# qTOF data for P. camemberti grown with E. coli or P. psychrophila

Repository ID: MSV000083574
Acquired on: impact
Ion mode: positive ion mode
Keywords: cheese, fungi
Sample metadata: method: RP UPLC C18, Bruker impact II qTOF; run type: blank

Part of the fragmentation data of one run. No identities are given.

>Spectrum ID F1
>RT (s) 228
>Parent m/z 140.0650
(97.9684,100),
(113.9622,36),
(140.0672,33),
(112.9540,18),
(127.9990,11),
(98.9975,10),
(97.0284,9),
(121.0396,9),
(121.0736,9),
(83.0602,8)

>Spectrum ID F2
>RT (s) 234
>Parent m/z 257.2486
(257.2480,100),
(89.0584,15),
(111.1178,15),
(167.1393,11),
(85.0984,11),
(215.2116,10),
(103.0723,10),
(125.0976,9),
(131.1020,8),
(97.1036,8)

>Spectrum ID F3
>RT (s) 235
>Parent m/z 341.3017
(341.3024,100),
(339.2093,13),
(143.1398,8),
(327.2854,8),
(282.9020,6),
(311.0095,6),
(283.2651,6),
(140.0727,6),
(299.0901,5),
(280.9658,5)

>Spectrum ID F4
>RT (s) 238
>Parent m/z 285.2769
(285.2773,100),
(247.2413,16),
(101.0595,12),
(71.0842,11),
(247.2691,11),
(227.0317,10),
(226.0117,9),
(283.2599,8),
(267.1235,8),
(283.2744,8)

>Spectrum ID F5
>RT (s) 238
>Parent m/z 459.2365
(459.2378,100),
(202.0406,22),
(341.2990,20),
(457.3249,20),
(457.2699,19),
(258.2190,19),
(203.0968,18),
(417.1550,18),
(412.0207,17),
(457.2991,17)

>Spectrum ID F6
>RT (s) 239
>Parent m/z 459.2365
(323.2242,100),
(164.9835,85),
(341.2347,66),
(211.9392,37),
(324.2303,36),
(132.9583,34),
(295.1988,33),
(143.9826,29),
(182.9541,29),
(85.1005,27)

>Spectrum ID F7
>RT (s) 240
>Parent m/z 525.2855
(525.2845,100),
(164.0571,11),
(312.3837,10),
(392.8122,10),
(257.1623,9),
(243.1046,9),
(237.1408,8),
(309.1920,8),
(321.8723,7),
(168.0218,7)

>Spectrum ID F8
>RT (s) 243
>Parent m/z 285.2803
(265.2481,100),
(71.0849,56),
(225.0070,52),
(125.0955,50),
(283.2603,50),
(149.1317,45),
(266.2575,44),
(174.1360,39),
(227.0202,36),
(80.9462,34)

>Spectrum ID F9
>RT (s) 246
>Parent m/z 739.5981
(381.2972,100),
(382.2999,40),
(323.2245,26),
(415.2801,20),
(399.4687,16),
(293.1725,16),
(407.0443,16),
(245.1640,16),
(141.0387,14),
(112.0266,13)

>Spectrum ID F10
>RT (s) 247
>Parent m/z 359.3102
(341.3038,100),
(267.2664,85),
(359.3144,24),
(268.2703,20),
(342.3061,12),
(285.2749,6),
(151.1459,4),
(343.3087,4),
(341.3665,3),
(269.2703,3)

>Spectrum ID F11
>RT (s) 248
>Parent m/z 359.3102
(95.0847,100),
(71.0853,81),
(81.0699,81),
(67.0532,72),
(69.0695,63),
(85.1012,49),
(96.0860,28),
(109.1000,23),
(105.0324,18),
(107.0553,16)

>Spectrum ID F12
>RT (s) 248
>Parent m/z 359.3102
(95.0852,100),
(81.0692,83),
(67.0535,70),
(83.0837,42),
(69.0694,35),
(162.9718,34),
(71.0840,28),
(68.0555,28),
(85.0993,22),
(177.0675,21)

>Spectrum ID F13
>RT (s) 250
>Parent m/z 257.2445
(257.2454,100),
(121.1001,9),
(71.0837,6),
(234.9113,6),
(170.1552,6),
(239.0414,5),
(241.8834,5),
(125.1245,5),
(191.0581,5),
(193.9925,5)

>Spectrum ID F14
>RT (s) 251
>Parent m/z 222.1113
(91.0533,100),
(107.0482,78),
(90.0471,77),
(118.0409,77),
(89.0369,48),
(135.0420,41),
(66.0461,37),
(84.9596,32),
(92.0679,31),
(105.0436,29)

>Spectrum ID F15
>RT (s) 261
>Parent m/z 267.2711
(97.1003,100),
(71.0832,98),
(95.0860,65),
(267.2717,54),
(265.1440,53),
(85.1005,41),
(164.1138,35),
(181.9499,34),
(123.1179,28),
(245.1567,27)

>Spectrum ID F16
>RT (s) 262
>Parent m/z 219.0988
(219.0975,100),
(217.1061,25),
(130.9977,24),
(206.9188,22),
(83.0847,20),
(177.0043,18),
(194.9982,16),
(172.9381,15),
(128.9471,15),
(157.0844,15)

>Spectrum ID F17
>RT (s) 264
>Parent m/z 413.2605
(413.2655,100),
(384.3109,7),
(267.2650,5),
(371.2201,5),
(332.9667,5),
(394.0311,5),
(364.1780,5),
(395.0061,5),
(288.9217,4),
(391.1480,4)

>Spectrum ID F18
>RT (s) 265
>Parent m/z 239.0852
(239.0870,100),
(237.1524,19),
(221.1014,11),
(202.9078,11),
(213.9175,10),
(197.0480,10),
(208.1398,10),
(85.0623,10),
(173.0259,10),
(201.1579,10)

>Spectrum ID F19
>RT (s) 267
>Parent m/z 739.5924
(381.2939,100),
(382.2969,29),
(359.2446,16),
(245.1526,15),
(383.3002,13),
(341.2393,10),
(464.8433,10),
(415.2728,9),
(112.0525,9),
(382.0664,9)

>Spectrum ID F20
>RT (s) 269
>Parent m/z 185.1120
(185.1129,100),
(163.9385,26),
(161.9673,19),
(101.9487,18),
(118.9395,15),
(143.9561,14),
(149.1308,11),
(143.9977,11),
(114.9653,10),
(117.9784,10)

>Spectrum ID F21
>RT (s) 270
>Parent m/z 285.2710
(213.1861,100),
(107.9658,98),
(195.1698,98),
(109.1012,95),
(256.9029,95),
(247.2385,91),
(139.1120,88),
(157.1209,86),
(167.1386,86),
(125.0978,83)

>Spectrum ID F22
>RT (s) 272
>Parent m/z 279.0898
(279.0914,100),
(219.0993,19),
(149.0227,13),
(236.1310,12),
(277.2138,11),
(111.1174,10),
(277.1390,10),
(245.2251,9),
(69.0701,9),
(139.1100,8)

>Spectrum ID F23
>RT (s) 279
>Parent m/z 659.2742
(659.2827,100),
(301.0711,38),
(381.2855,29),
(642.1269,17),
(657.2242,16),
(626.7612,15),
(319.0674,14),
(601.9505,14),
(597.2204,14),
(613.2452,14)

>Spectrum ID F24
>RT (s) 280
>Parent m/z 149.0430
(149.0423,100),
(132.0038,43),
(130.0059,23),
(133.0099,22),
(79.0544,14),
(118.9936,11),
(73.0644,10),
(118.9606,10),
(121.0249,10),
(118.9478,9)

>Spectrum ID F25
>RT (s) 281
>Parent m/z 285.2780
(285.2770,100),
(171.1353,19),
(226.9921,13),
(283.1312,11),
(213.1862,10),
(89.0571,10),
(248.2552,9),
(241.0332,8),
(243.2794,8),
(83.0849,8)

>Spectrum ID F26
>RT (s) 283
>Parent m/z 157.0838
(72.9364,100),
(60.9847,44),
(74.9292,39),
(55.9357,32),
(69.9312,29),
(76.9275,29),
(83.9290,24),
(115.0560,24),
(55.9488,22),
(72.9896,21)

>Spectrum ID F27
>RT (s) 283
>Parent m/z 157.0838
(72.9351,100),
(60.9857,59),
(74.9300,26),
(55.9353,21),
(69.9250,20),
(102.0520,18),
(63.0215,15),
(67.9361,15),
(61.9811,14),
(71.9266,12)

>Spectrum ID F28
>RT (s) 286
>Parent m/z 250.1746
(250.1756,100),
(210.9047,23),
(204.9461,18),
(217.1068,17),
(227.0318,15),
(209.9468,15),
(98.1027,14),
(82.0246,14),
(117.0885,14),
(217.1928,14)

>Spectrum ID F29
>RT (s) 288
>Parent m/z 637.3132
(337.0214,100),
(83.0484,39),
(147.1166,26),
(393.0840,24),
(163.0151,21),
(148.1180,20),
(151.0142,19),
(239.0454,18),
(469.1164,14),
(338.0243,12)

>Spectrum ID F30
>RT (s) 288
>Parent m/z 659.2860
(659.2819,100),
(381.2901,29),
(301.1370,29),
(267.1559,11),
(301.0729,11),
(607.5239,10),
(302.0787,10),
(536.8538,9),
(461.2509,9),
(594.7288,8)
